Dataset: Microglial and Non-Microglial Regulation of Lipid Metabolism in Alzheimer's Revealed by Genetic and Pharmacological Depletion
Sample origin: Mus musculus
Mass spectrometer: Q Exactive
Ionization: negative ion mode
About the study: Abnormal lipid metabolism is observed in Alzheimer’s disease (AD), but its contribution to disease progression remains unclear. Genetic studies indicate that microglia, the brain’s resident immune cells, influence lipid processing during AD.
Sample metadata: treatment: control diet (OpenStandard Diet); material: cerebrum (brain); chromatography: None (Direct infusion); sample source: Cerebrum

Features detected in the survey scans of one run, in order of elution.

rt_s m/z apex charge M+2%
3 736.438 2.4e4 - -
3 629.488 1.9e4 - -
3 796.444 1.8e4 - -
3 724.482 2.6e4 2 -
3 665.349 2.5e4 - -
3 598.494 2.5e4 - -
3 724.447 2.4e4 - -
3 892.642 2.3e4 - -
3 772.483 2.1e4 - -
3 714.370 2.0e4 - -
3 636.231 1.9e4 - -
3 607.359 1.9e4 - -
3 821.514 1.9e4 - -
3 630.281 1.9e4 - -
3 597.229 1.8e4 - -
3 805.518 1.8e4 - -
3 759.267 1.7e4 - -
4 802.557 4.1e4 - -
4 761.490 3.8e4 - -
4 750.498 3.2e4 - -
4 864.566 3.0e4 - -
4 739.000 2.7e4 2 -
4 807.547 2.6e4 - -
4 773.489 2.6e4 - -
4 735.977 2.5e4 - -
4 723.475 2.4e4 - -
4 724.264 2.3e4 - -
4 712.368 2.2e4 - -
4 727.506 2.1e4 - -
4 724.498 2.0e4 - -
4 615.385 2.0e4 - -
4 560.452 1.9e4 - -
4 798.481 1.7e4 - -
4 604.252 1.6e4 - -
4 844.603 1.6e4 - -
5 874.604 2.1e4 - -
5 768.390 1.9e4 - -
5 766.393 2.2e4 - -
5 795.501 2.0e4 - -
5 744.432 1.3e4 - -
6 725.993 2.0e4 - -
6 841.499 1.9e4 - -
6 657.520 1.6e4 - -
6 727.350 2.2e4 - -
6 824.572 2.0e4 - -
6 977.784 1.7e4 - -
6 805.540 1.6e4 - -
6 864.647 1.2e4 - -
7 723.515 1.8e4 - -
8 858.924 2.0e4 - -
8 771.529 1.9e4 - -
8 808.928 1.7e4 - -
9 595.231 1.4e4 - -
9 723.977 1.2e4 - -
9 692.411 1.0e4 - -
9 694.355 2.8e4 - -
9 624.298 2.2e4 - -
9 673.551 2.1e4 - -
9 625.292 1.8e4 - -
9 842.588 1.7e4 - -
9 788.521 1.7e4 - -
9 571.109 1.6e4 - -
9 594.238 1.6e4 - -
9 603.270 1.6e4 - -
9 762.345 1.5e4 - -
9 849.638 1.5e4 - -
9 762.518 1.4e4 - -
9 670.247 1.4e4 - -
9 577.439 1.3e4 - -
9 695.462 1.1e4 - -
10 725.257 2.1e4 - -
10 785.550 2.1e4 - -
10 798.481 2.0e4 - -
10 691.942 2.0e4 - -
10 766.568 1.6e4 - -
10 825.451 1.6e4 - -
10 576.247 1.5e4 - -
10 846.637 1.4e4 - -
10 692.528 1.4e4 - -
10 797.438 1.4e4 - -
10 594.288 1.3e4 - -
10 913.577 1.3e4 - -
10 784.503 1.3e4 - -
10 911.556 1.3e4 - -
10 659.445 1.3e4 - -
10 855.498 1.2e4 - -
10 968.940 1.2e4 - -
10 828.510 1.1e4 - -
10 819.531 1.0e4 - -
10 723.454 3.8e4 - -
10 712.438 2.1e4 - -
10 769.389 1.9e4 - -
10 845.563 1.9e4 - -
10 892.642 1.8e4 - -
10 766.513 1.6e4 - -
10 658.442 1.4e4 - -
10 781.514 1.3e4 - -
10 820.850 1.2e4 - -
10 737.441 1.1e4 - -
11 778.557 1.0e4 - -
